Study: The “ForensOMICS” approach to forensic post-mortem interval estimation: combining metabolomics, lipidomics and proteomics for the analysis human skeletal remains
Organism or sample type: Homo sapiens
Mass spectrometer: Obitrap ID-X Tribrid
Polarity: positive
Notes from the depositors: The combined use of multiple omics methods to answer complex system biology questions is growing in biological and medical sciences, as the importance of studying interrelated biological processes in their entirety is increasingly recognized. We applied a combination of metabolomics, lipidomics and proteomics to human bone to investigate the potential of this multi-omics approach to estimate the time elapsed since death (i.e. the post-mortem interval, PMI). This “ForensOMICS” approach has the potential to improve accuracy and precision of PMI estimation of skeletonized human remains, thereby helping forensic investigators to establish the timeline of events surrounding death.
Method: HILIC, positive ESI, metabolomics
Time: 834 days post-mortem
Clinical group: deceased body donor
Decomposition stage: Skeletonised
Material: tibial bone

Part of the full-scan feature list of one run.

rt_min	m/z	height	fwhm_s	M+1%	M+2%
7.00	528.405	9.7e4	5	-	-
7.00	655.412	9.7e4	5	-	-
7.00	176.128	9.5e4	5	-	-
7.00	539.382	9.4e4	3	-	-
7.00	776.485	9.2e4	3	-	-
7.00	285.155	9.0e4	5	-	-
7.00	505.237	8.3e4	3	-	-
7.00	349.183	7.3e4	8	-	-
7.00	454.229	7.1e4	8	-	-
7.00	784.487	7.1e4	8	-	-
7.00	379.249	7.0e4	2	-	-
7.00	843.581	6.9e4	6	-	-
7.00	259.139	6.7e4	6	-	-
7.02	132.113	3.9e5	5	-	-
7.03	453.784	3.5e5	2	13	-
7.03	492.815	3.1e5	6	12	-
7.03	470.811	2.7e5	3	-	-
7.03	512.821	2.1e5	8	22	-
7.03	570.711	1.9e5	3	22	-
7.03	469.799	1.4e5	4	-	-
7.03	214.129	1.3e5	4	-	-
7.03	139.987	1.0e5	27	-	-
7.03	311.170	8.4e4	9	-	-
7.03	587.738	8.3e4	3	-	-
7.03	410.787	8.1e4	8	-	-
7.03	301.887	7.2e4	2	-	-
7.03	186.980	7.2e4	31	-	-
7.03	395.203	6.4e4	5	-	-
7.06	146.117	1.5e5	7	-	-
7.06	144.076	1.1e5	5	-	-
7.07	173.460	2.0e5	3	-	-
7.07	330.165	2.0e5	5	14	-
7.07	578.077	1.4e5	4	-	-
7.07	734.520	1.3e5	5	-	-
7.07	172.107	9.4e4	5	-	-
7.07	557.343	9.0e4	4	-	-
7.07	215.113	8.4e4	5	-	-
7.07	284.206	7.8e4	12	-	-
7.07	585.359	6.8e4	3	-	-
7.07	583.409	6.7e4	3	-	-
7.09	268.176	8.8e4	4	-	-
7.10	226.154	1.8e5	5	-	-
7.10	138.054	1.7e5	5	-	-
7.10	171.123	1.7e5	5	-	-
7.10	316.186	7.8e4	5	-	-
7.10	286.150	7.2e4	5	-	-
7.11	127.086	2.3e5	6	-	-
7.11	212.139	1.1e5	5	-	-
7.12	329.229	1.6e5	5	-	-
7.15	217.154	1.2e5	6	-	-
7.15	134.117	1.0e5	5	-	-
7.15	156.113	8.2e4	7	-	-
7.15	343.208	6.4e4	5	-	-
7.18	313.222	2.7e5	4	17	-
7.18	605.277	1.3e5	3	28	-
7.18	371.276	1.3e5	3	-	-
7.18	523.668	1.1e5	3	-	-
7.18	363.213	1.1e5	3	-	-
7.18	659.313	1.1e5	5	24	-
7.18	302.206	1.0e5	3	-	-
7.18	152.118	1.0e5	3	-	-
7.18	426.282	1.0e5	5	-	-
7.18	369.177	8.7e4	13	-	-
7.18	573.297	7.9e4	4	-	-
7.18	515.292	6.9e4	3	-	-
7.21	183.112	1.1e5	5	-	-
7.21	559.343	9.5e4	5	36	-
7.21	470.235	6.9e4	6	-	-
7.22	425.214	1.7e5	5	25	-
7.22	327.165	7.8e4	6	-	-
7.23	283.139	1.0e5	5	-	-
7.23	258.192	7.0e4	3	-	-
7.24	126.054	3.3e5	17	-	-
7.27	181.025	2.3e5	4	-	-
7.28	402.282	3.1e5	3	-	-
7.28	118.086	2.8e5	33	-	-
7.28	346.183	2.5e5	4	-	-
7.28	270.108	1.9e5	7	-	-
7.28	343.233	1.7e5	5	-	-
7.28	175.023	1.6e5	4	-	-
7.28	427.277	1.3e5	3	-	-
7.28	183.023	1.2e5	4	-	-
7.28	221.028	1.2e5	4	-	-
7.28	287.134	9.6e4	11	-	-
7.28	724.515	8.7e4	4	-	-
7.28	768.541	8.4e4	4	-	-
7.28	713.312	7.9e4	5	54	-
7.28	680.489	7.2e4	6	-	-
7.28	746.529	7.0e4	6	-	-
7.28	571.880	6.8e4	4	-	-
7.28	177.018	6.3e4	3	-	-
7.29	137.045	8.4e4	6	-	-
7.31	309.116	9.3e4	7	-	-
7.31	344.203	7.9e4	4	-	-
7.32	687.638	8.3e4	3	-	-
7.33	496.250	6.7e4	6	-	-
7.33	287.207	6.6e4	5	-	-
7.33	438.245	6.5e4	3	-	-
7.34	270.192	9.4e4	4	-	-
7.34	117.078	8.0e4	4	-	-
7.35	550.249	2.4e5	5	37	-
7.35	115.086	1.7e5	2	-	-
7.35	285.155	9.4e4	9	-	-
7.35	555.351	8.7e4	10	33	-
7.36	424.218	1.1e5	6	-	-
7.37	173.103	3.1e5	16	-	-
7.37	313.150	1.2e5	8	-	-
7.38	684.427	1.7e5	5	-	-
7.38	441.208	1.6e5	5	21	-
7.38	443.224	1.2e5	6	20	-
7.38	258.144	8.7e4	6	-	-
7.38	295.176	8.5e4	5	-	-
7.38	330.152	7.4e4	5	-	-
7.41	329.149	3.2e5	5	-	-
7.41	476.213	1.6e5	4	36	-
7.41	404.229	1.0e5	4	-	-
7.41	384.187	9.7e4	5	-	-
7.41	685.430	9.2e4	5	-	-
7.41	309.237	9.0e4	17	-	-
7.41	353.181	8.8e4	9	-	-
7.41	341.193	8.5e4	3	-	-
7.41	258.192	8.4e4	3	-	-
7.41	607.428	8.3e4	4	-	-
7.41	258.126	6.8e4	4	-	-
7.41	880.111	6.6e4	7	-	-
7.41	453.216	6.6e4	3	-	-
7.42	144.982	2.3e5	36	-	-
7.42	171.123	7.0e4	4	-	-
7.42	740.462	6.7e4	24	-	-
7.44	229.165	1.0e5	4	-	-
7.45	154.097	2.8e5	5	9	-
7.45	370.245	1.8e5	5	13	-
7.45	385.244	1.5e5	5	-	-
7.45	428.297	7.9e4	3	-	-
7.45	528.276	6.5e4	8	-	-
7.46	387.260	1.4e5	4	-	-
7.46	638.698	6.6e4	18	-	-
7.48	143.117	3.0e5	6	9	-
7.48	483.255	1.4e5	5	16	-
7.48	299.207	1.0e5	4	-	-
7.48	587.737	7.9e4	34	-	-
7.49	270.192	2.4e5	5	10	-
7.49	582.291	6.8e4	5	-	-
7.50	371.203	1.0e5	6	-	-
7.50	545.328	7.8e4	5	-	-
7.51	155.092	9.4e4	4	-	-
7.51	202.129	8.0e4	5	-	-
7.51	496.250	7.2e4	6	-	-
7.52	200.139	3.3e5	5	13	-
7.52	287.134	7.6e4	4	-	-
7.53	610.390	2.3e5	4	-	-
7.53	632.372	7.1e4	3	-	-
7.54	491.223	7.3e4	5	-	-
7.54	578.077	7.0e4	24	-	-
7.54	469.239	6.9e4	12	-	-
7.56	244.140	1.1e5	10	-	-
7.56	354.177	1.1e5	4	-	-
7.56	611.391	8.7e4	5	-	-
7.56	442.229	8.6e4	5	-	-
7.56	373.244	7.9e4	4	-	-
7.57	173.459	9.6e4	3	-	-
7.59	713.312	1.7e5	5	40	-
7.59	244.176	7.6e4	5	-	-
7.60	285.191	2.2e5	5	17	-
7.60	196.119	7.6e4	5	-	-
7.60	495.255	7.0e4	8	-	-
7.61	157.108	2.4e5	5	-	-
7.62	363.213	3.3e5	5	18	-
7.62	164.128	2.9e5	4	-	-
7.62	198.123	1.0e5	5	-	-
7.62	311.170	7.5e4	6	-	-
7.62	154.097	6.4e4	5	-	-
7.63	372.259	8.9e4	10	-	-
7.63	858.098	8.7e4	9	-	-
7.63	460.311	8.2e4	6	-	-
7.63	425.214	7.6e4	3	-	-
7.63	216.170	7.5e4	4	-	-
7.63	140.081	7.5e4	6	-	-
7.63	273.191	7.0e4	5	-	-
7.64	145.133	1.5e5	6	-	-
7.64	703.338	1.0e5	3	39	-
7.65	118.086	2.5e5	14	-	-
7.65	668.981	7.0e4	3	-	-
7.65	655.412	6.6e4	5	-	-
7.66	155.092	3.3e5	5	-	-
7.67	242.160	7.4e4	5	-	-
7.68	284.171	2.2e5	5	-	-
7.68	270.192	1.1e5	5	-	-
7.69	126.054	2.8e5	5	-	-
7.69	295.139	9.9e4	5	-	-
7.69	412.067	6.6e4	5	-	-
7.70	367.161	2.5e5	5	24	-
7.70	329.229	1.4e5	3	-	-
7.70	296.123	1.4e5	5	-	-
7.70	173.462	1.3e5	2	-	-
7.70	498.218	1.2e5	5	-	-
7.70	143.959	7.1e4	21	-	-
7.70	554.291	6.8e4	6	-	-
7.71	129.102	2.0e5	5	-	-
7.71	173.458	1.7e5	3	-	-
7.71	299.888	8.2e4	2	-	-
7.71	427.813	7.7e4	7	-	-
7.71	250.154	7.3e4	3	-	-
7.71	308.887	6.5e4	9	-	-
7.72	442.240	1.3e5	5	24	-
7.72	244.176	8.3e4	5	-	-
7.73	315.213	1.6e5	5	-	-
7.73	141.958	1.5e5	4	-	-
7.73	182.985	7.3e4	5	-	-
7.74	126.054	3.2e5	16	-	-
7.74	306.891	1.2e5	19	-	-
7.74	328.161	1.1e5	9	-	-
7.74	382.244	9.3e4	5	-	-
7.74	638.324	8.8e4	4	-	-
7.74	273.191	7.5e4	5	-	-
7.76	540.276	7.2e4	9	-	-
7.76	444.281	7.1e4	5	-	-
7.77	297.191	2.9e5	5	16	-
7.79	370.245	6.7e4	5	-	-
7.80	285.191	1.1e5	5	-	-
7.81	177.102	6.8e4	4	-	-
7.82	173.460	1.6e5	3	-	-
7.82	131.117	1.4e5	6	-	-
7.84	288.191	1.5e5	4	-	-
7.84	383.192	1.4e5	5	-	-
7.84	611.313	9.4e4	6	30	-
7.84	430.265	9.2e4	5	-	-
7.84	499.323	7.4e4	3	-	-
7.85	216.170	7.7e4	4	-	-
7.85	329.192	7.0e4	4	-	-
7.85	442.240	6.4e4	5	-	-
7.85	428.249	6.3e4	7	-	-
7.86	258.180	3.4e5	5	13	-
7.86	345.187	1.3e5	5	14	-
7.86	271.176	1.1e5	4	-	-
7.86	143.117	9.0e4	5	-	-
7.87	230.160	1.7e5	4	-	-
7.87	141.958	1.4e5	4	-	-
7.88	300.154	2.1e5	6	20	-
7.89	240.133	1.3e5	5	-	-
7.89	246.144	8.7e4	4	-	-
7.89	296.123	8.3e4	5	-	-
7.89	335.132	7.0e4	5	-	-
7.90	313.150	3.3e5	5	13	-
7.91	200.139	2.5e5	4	11	-
7.91	292.165	1.4e5	3	16	-
7.92	132.101	9.7e4	8	-	-
7.92	315.213	9.1e4	4	-	-
7.92	147.076	6.6e4	5	-	-
7.94	283.049	6.4e4	4	-	-
7.95	338.049	1.5e5	5	-	-
7.95	713.066	1.3e5	4	-	-
7.95	340.047	1.3e5	5	-	-
7.95	285.046	1.2e5	4	-	-
7.95	711.068	1.1e5	5	-	-
7.95	715.062	1.1e5	5	-	-
7.95	336.052	8.3e4	5	-	-
7.95	287.043	7.8e4	4	-	-
7.95	446.053	7.8e4	3	-	-
7.95	287.134	7.4e4	5	-	-
7.95	717.060	7.1e4	3	-	-
7.95	131.081	6.4e4	6	-	-
7.95	709.071	6.4e4	4	-	-
7.97	160.121	1.2e5	5	-	-
7.97	315.165	8.8e4	4	-	-
7.97	336.191	8.0e4	5	-	-
7.97	237.123	6.3e4	5	-	-
7.98	142.097	1.5e5	5	-	-
7.98	285.191	1.2e5	4	-	-
7.98	100.075	1.2e5	3	-	-
7.98	256.176	7.7e4	4	-	-
7.99	216.170	7.4e4	5	-	-
8.00	228.170	1.0e5	5	-	-
8.00	300.166	7.6e4	4	-	-
8.00	399.198	6.9e4	5	-	-
8.01	356.229	9.5e4	8	-	-
8.02	126.055	2.7e5	11	10	-
8.02	229.154	1.3e5	6	-	-
8.03	196.119	2.0e5	6	-	-
8.04	229.165	6.5e4	4	-	-
8.05	140.081	2.5e5	5	-	-
8.05	123.055	2.2e5	5	-	-
8.05	129.102	1.8e5	4	-	-
8.05	497.308	1.1e5	4	31	-
8.05	570.287	8.1e4	5	-	-
8.05	259.176	7.9e4	4	-	-
8.05	519.289	7.2e4	2	-	-
8.06	303.883	1.2e5	6	-	-
8.06	143.117	9.6e4	5	-	-
8.06	306.891	7.7e4	3	-	-
8.06	159.112	6.4e4	4	-	-
8.06	285.155	6.3e4	4	-	-
8.07	269.171	1.0e5	5	-	-
8.07	468.281	1.0e5	3	28	-
8.07	696.366	9.0e4	4	37	-
8.07	533.234	6.9e4	3	-	-
8.08	297.131	9.3e4	3	-	-
8.10	271.176	1.7e5	4	-	-
8.10	309.131	1.2e5	4	-	-
8.10	394.184	1.1e5	9	-	-
8.10	410.203	1.1e5	6	-	-
8.10	330.213	9.4e4	5	-	-
8.10	647.931	7.7e4	6	-	-
8.10	201.123	6.9e4	4	-	-
8.10	448.158	6.6e4	5	-	-
8.12	122.924	3.4e5	3	-	-
8.12	166.086	3.4e5	8	11	-
8.12	146.105	2.2e5	5	-	-
8.12	120.080	1.6e5	7	12	-
8.12	384.187	1.4e5	5	-	-
8.12	158.117	1.2e5	5	-	-
8.12	262.186	9.8e4	5	-	-
8.12	277.104	9.5e4	7	-	-
8.12	422.143	9.3e4	4	-	-
8.12	585.287	8.3e4	6	39	-
8.12	680.408	8.1e4	6	64	-
8.12	126.066	7.2e4	5	-	-
8.12	358.834	7.0e4	6	-	-
8.13	409.183	1.8e5	8	18	-
8.13	313.851	1.6e5	7	-	-
8.13	497.235	1.5e5	10	23	-
8.13	139.987	1.5e5	11	-	-
8.13	541.261	1.2e5	9	22	-
8.13	321.130	9.6e4	8	-	-
8.13	241.997	9.3e4	5	-	-
8.13	233.078	7.6e4	6	-	-
8.13	625.918	7.4e4	5	41	-
8.13	460.767	7.0e4	4	-	-
8.13	702.422	6.9e4	6	67	-
8.13	397.813	6.8e4	5	-	-
8.14	206.885	3.7e5	5	-	-
8.14	453.209	2.0e5	8	23	-
8.14	542.730	1.9e5	4	-	-
8.14	458.769	1.8e5	4	-	-
8.14	365.157	1.8e5	8	19	-
8.14	208.883	9.5e4	5	-	-
8.14	610.717	8.8e4	4	-	-
8.14	544.728	8.8e4	4	-	-
8.14	673.338	8.2e4	6	-	-
8.14	190.911	8.0e4	8	-	-
8.14	528.754	7.9e4	4	-	-
8.14	658.396	7.0e4	6	85	-
8.15	274.872	2.6e5	6	-	-
8.15	145.111	2.3e5	6	-	-
8.15	526.756	1.6e5	5	-	-
8.15	268.105	1.3e5	5	-	-
8.15	442.795	1.3e5	5	-	-
8.15	354.816	7.8e4	5	-	-
8.15	510.782	7.0e4	6	-	-
8.15	112.895	6.4e4	8	-	-
8.15	710.652	6.3e4	4	-	-
8.16	182.984	2.3e5	4	-	-
8.16	159.969	9.4e4	4	-	-
8.16	141.983	8.7e4	9	-	-
8.16	113.963	7.3e4	5	-	-
8.17	230.149	8.1e4	5	-	-
8.17	371.228	7.2e4	7	-	-
8.18	184.985	1.7e5	23	-	-
8.18	494.810	1.4e5	7	-	-
8.18	306.891	9.6e4	13	-	-
8.18	186.980	7.5e4	17	-	-
8.19	280.105	2.7e5	3	-	-
8.19	491.237	7.0e4	5	-	-
8.19	453.281	6.3e4	6	-	-
8.20	297.131	8.6e4	4	-	-
8.20	368.169	7.8e4	5	-	-
8.21	364.197	9.7e4	6	-	-
8.21	327.213	6.5e4	4	-	-
8.22	126.054	2.7e5	10	-	-
8.22	327.176	1.2e5	4	-	-
8.24	247.128	3.0e5	4	10	-
8.24	410.203	2.2e5	6	19	-
8.24	414.198	9.2e4	5	-	-
8.25	230.160	2.6e5	4	10	-
8.28	481.240	2.3e5	6	26	-
8.28	146.092	1.3e5	5	-	-
8.28	410.250	9.5e4	5	-	-
8.29	250.164	7.8e4	4	-	-
8.30	114.091	2.3e5	2	-	-
8.30	145.097	2.3e5	8	-	-
8.30	386.203	1.1e5	3	-	-
8.30	444.223	1.0e5	4	-	-
8.30	173.460	1.0e5	8	-	-
8.31	659.480	3.8e5	5	63	-
8.31	637.467	3.7e5	4	22	-
8.31	703.506	3.1e5	10	104	-
8.31	118.086	3.0e5	23	-	-
8.31	388.254	2.8e5	6	-	-
8.31	432.280	2.7e5	25	-	-
8.31	301.197	2.5e5	4	-	-
8.31	748.034	2.4e5	4	16	-
8.31	476.306	2.4e5	28	32	-
8.31	571.427	2.3e5	5	87	-
8.31	615.955	2.2e5	4	-	-
8.31	791.558	2.0e5	4	-	-
8.31	645.464	2.0e5	8	79	-
8.31	520.332	2.0e5	7	-	-
8.31	212.139	1.9e5	7	-	-
8.31	601.438	1.7e5	6	24	-
8.31	689.490	1.6e5	14	-	-
